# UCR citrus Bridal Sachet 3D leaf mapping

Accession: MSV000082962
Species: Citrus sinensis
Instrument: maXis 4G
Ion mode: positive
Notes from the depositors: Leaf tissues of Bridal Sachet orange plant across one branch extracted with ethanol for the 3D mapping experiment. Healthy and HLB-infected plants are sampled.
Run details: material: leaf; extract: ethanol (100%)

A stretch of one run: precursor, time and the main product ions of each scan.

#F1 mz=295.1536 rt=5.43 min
strong [over 10%]: 295.152, 107.008, 101.053, 209.121, 125.012, 109.098, 97.065, 207.103, 293.223, 97.097, 179.086, 99.985, 195.130, 239.180, 248.201
weak [up to 10%]: 107.087, 160.031, 199.115, 208.124, 275.193, 149.062, 229.137

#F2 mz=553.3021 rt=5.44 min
strong [over 10%]: 553.301, 551.284, 366.167, 223.137, 348.890, 395.211, 133.969, 233.166, 500.558, 551.243, 340.131, 493.293, 550.724, 336.157
weak [up to 10%]: 551.448, 526.974, 528.450, 546.018, 401.120, 408.945, 478.842, 160.027

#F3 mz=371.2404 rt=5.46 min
strong [over 10%]: 371.242
weak [up to 10%]: 81.062, 273.173, 151.114, 297.081, 345.061, 166.047, 204.924, 341.040, 239.160, 272.061, 275.198, 337.760, 353.226, 314.088, 358.108, 304.115, 177.115, 365.169, 343.084, 340.090, 219.130

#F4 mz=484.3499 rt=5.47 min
strong [over 10%]: 101.056, 467.317, 484.344, 468.331, 217.138, 105.031, 472.241, 300.956
weak [up to 10%]: 411.995, 437.006, 178.004, 228.060, 179.071, 277.221, 99.077, 438.723, 482.151, 253.169, 388.934, 405.237, 427.105, 380.818

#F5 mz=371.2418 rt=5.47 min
strong [over 10%]: 371.239, 343.085, 167.151, 281.191
weak [up to 10%]: 153.019, 268.072, 162.065, 219.146, 355.200, 94.062, 173.076, 181.084, 248.202, 293.148, 339.058, 267.002, 329.102, 271.174, 243.068, 251.063, 269.122, 345.064

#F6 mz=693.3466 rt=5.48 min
strong [over 10%]: 693.347
weak [up to 10%]: 612.715, 374.141, 691.461, 550.721, 691.491, 392.922, 469.207, 690.497, 195.136, 691.355, 465.212, 493.311, 542.915, 395.074, 550.326, 459.091, 550.925, 493.022, 558.175, 636.924, 651.186

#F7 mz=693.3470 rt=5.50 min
strong [over 10%]: 693.346, 469.204, 373.131, 465.215, 117.091, 455.130
weak [up to 10%]: 391.126, 527.247, 533.310, 599.137, 607.166, 428.900, 529.070, 567.652, 471.204, 651.157, 207.136, 293.922, 175.135, 229.145, 411.103, 454.664

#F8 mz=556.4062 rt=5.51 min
strong [over 10%]: 556.400, 117.089, 233.166, 291.212, 175.135, 176.138, 115.076, 267.989, 446.390, 165.068, 541.398, 204.079
weak [up to 10%]: 520.078, 521.387, 518.199, 95.049, 402.102, 481.179, 99.077, 289.193, 390.980, 171.101

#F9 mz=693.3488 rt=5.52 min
strong [over 10%]: 693.349, 455.129, 425.085, 456.136, 268.172, 469.204, 255.061, 269.170, 403.068, 538.064, 353.114, 363.165, 494.110, 165.052, 362.134, 295.209, 465.182, 440.124, 442.311, 133.093, 148.936, 331.083

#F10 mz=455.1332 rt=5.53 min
strong [over 10%]: 455.136, 425.088, 440.112
weak [up to 10%]: 426.082, 442.114, 441.114, 288.169, 411.065, 440.394, 183.005, 247.112, 283.853, 399.707, 209.971, 227.166, 404.196, 353.111, 109.101, 383.222, 411.099, 365.146, 198.957

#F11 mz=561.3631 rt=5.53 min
strong [over 10%]: 561.363
weak [up to 10%]: 351.253, 481.175, 542.377, 556.414, 559.335, 177.058, 223.139, 537.124, 370.112, 175.143, 457.145, 504.703, 542.416, 420.029, 323.375, 117.090, 119.078, 130.042, 233.175, 275.166, 355.035

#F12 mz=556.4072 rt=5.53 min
strong [over 10%]: 556.407, 117.090, 175.131, 291.225, 541.399, 99.076, 233.180
weak [up to 10%]: 293.224, 115.075, 273.080, 292.241, 425.759, 553.316, 159.145, 522.352, 89.056, 483.096, 521.292, 512.986, 118.092, 302.744, 294.234

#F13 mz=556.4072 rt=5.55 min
strong [over 10%]: 556.406, 175.133, 117.089
weak [up to 10%]: 118.091, 233.169, 173.115, 291.223, 349.262, 241.190, 539.378, 541.393, 554.297, 263.014, 115.078, 233.196, 506.670, 371.078, 521.362, 147.078, 231.168, 301.069, 500.540

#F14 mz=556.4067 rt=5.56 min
strong [over 10%]: 556.403, 175.132, 233.178, 291.217, 405.298, 115.073, 203.009, 483.168, 520.137, 329.116, 540.426, 79.061, 231.168, 302.105, 310.079, 481.176, 339.001, 396.033, 540.393, 279.874, 218.074, 378.059

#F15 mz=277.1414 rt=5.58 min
strong [over 10%]: 277.145, 249.099, 206.992, 201.949
weak [up to 10%]: 254.948, 237.058, 121.060, 275.290, 188.960, 235.168, 133.096, 267.074, 229.958, 130.016, 168.927

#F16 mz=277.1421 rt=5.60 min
strong [over 10%]: 277.146, 275.274
weak [up to 10%]: 101.093, 162.136, 183.115, 227.095, 183.910, 253.067, 212.987, 271.773

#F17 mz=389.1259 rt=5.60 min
strong [over 10%]: 389.127, 227.054, 331.082, 387.095, 356.091, 359.072, 313.093, 344.092, 197.007, 325.032
weak [up to 10%]: 313.082, 325.199, 313.036, 364.065, 224.048, 367.273, 273.042, 244.036, 272.024, 244.055, 359.099, 186.098

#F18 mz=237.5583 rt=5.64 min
strong [over 10%]: 193.121, 204.023, 205.024, 235.053, 137.093, 211.028, 194.130, 129.001, 225.740, 188.025, 161.016, 177.112, 193.951, 211.142, 154.045

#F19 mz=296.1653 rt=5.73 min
strong [over 10%]: 296.167, 135.077, 131.046, 166.117, 103.051, 132.048
weak [up to 10%]: 188.107, 136.083, 166.138, 162.092, 79.047, 268.265, 105.066, 269.892, 164.101

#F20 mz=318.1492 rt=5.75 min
strong [over 10%]: 269.141, 318.150, 181.120, 135.078, 163.074, 241.145, 107.083, 195.101, 191.102, 227.138, 116.060, 239.165, 196.144, 242.144
weak [up to 10%]: 215.074, 163.029, 143.072, 119.081, 115.048, 230.113, 93.059, 125.064

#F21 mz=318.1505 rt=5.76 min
strong [over 10%]: 269.137, 241.144, 135.079, 163.074, 181.123, 107.083, 209.119, 195.107, 270.138, 318.149, 191.109, 255.130, 153.090, 223.101, 227.125
weak [up to 10%]: 193.087, 221.073, 224.901, 164.082, 121.107, 167.107, 201.146

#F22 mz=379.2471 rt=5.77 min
strong [over 10%]: 379.248, 274.968, 293.113, 301.062, 149.008, 332.039, 159.005, 133.087, 278.994, 303.023, 330.092, 363.231
weak [up to 10%]: 169.016, 361.221, 150.131, 292.131, 225.020, 301.173, 312.989, 377.221, 83.046, 347.053

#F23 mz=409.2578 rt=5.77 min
strong [over 10%]: 409.261, 395.130, 309.165
weak [up to 10%]: 239.095, 177.053, 295.157, 350.887, 341.076, 342.815, 225.002, 336.909, 405.159

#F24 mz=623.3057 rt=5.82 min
strong [over 10%]: 621.419, 323.148, 324.152
weak [up to 10%]: 321.207, 325.161

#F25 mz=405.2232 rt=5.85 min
strong [over 10%]: 405.227, 373.110
weak [up to 10%]: 181.977, 241.059, 177.077, 279.155, 351.074, 354.992, 210.024, 388.117, 156.108, 177.125, 289.075, 266.046, 269.178, 360.229, 349.177, 390.089, 238.058, 305.129, 347.172, 403.151

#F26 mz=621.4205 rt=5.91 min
strong [over 10%]: 323.148, 621.424, 324.149
weak [up to 10%]: 292.223

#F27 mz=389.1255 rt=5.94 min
strong [over 10%]: 389.128, 331.081, 359.077, 374.104
weak [up to 10%]: 313.074, 325.207, 373.092, 341.068, 208.040, 356.086, 370.131, 230.099, 323.140, 175.135, 367.173, 342.084, 312.222, 231.064, 301.072, 375.092, 387.249, 306.025

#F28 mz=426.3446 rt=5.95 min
strong [over 10%]: 329.066, 175.134, 330.077, 409.319, 117.085, 153.018, 315.063, 314.033, 331.078, 149.098, 159.139, 291.234, 387.118, 217.049, 217.183, 316.035, 258.048, 182.000, 229.071, 287.049, 424.337, 117.049

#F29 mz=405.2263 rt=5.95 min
strong [over 10%]: 405.226, 375.074, 357.060, 390.104, 347.073, 373.091, 358.067, 403.144, 376.081, 318.029
weak [up to 10%]: 329.067, 333.056, 217.043, 123.068, 128.058, 123.044, 121.097, 211.024, 355.094, 241.053, 285.103, 317.018

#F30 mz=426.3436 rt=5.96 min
strong [over 10%]: 330.072, 329.069, 175.131, 409.323, 301.076, 331.082, 410.321, 314.036, 365.198, 339.165, 235.177, 313.074, 199.019, 258.055, 351.277, 228.074, 407.305, 124.080, 117.089, 315.389, 316.046
weak [up to 10%]: 115.072
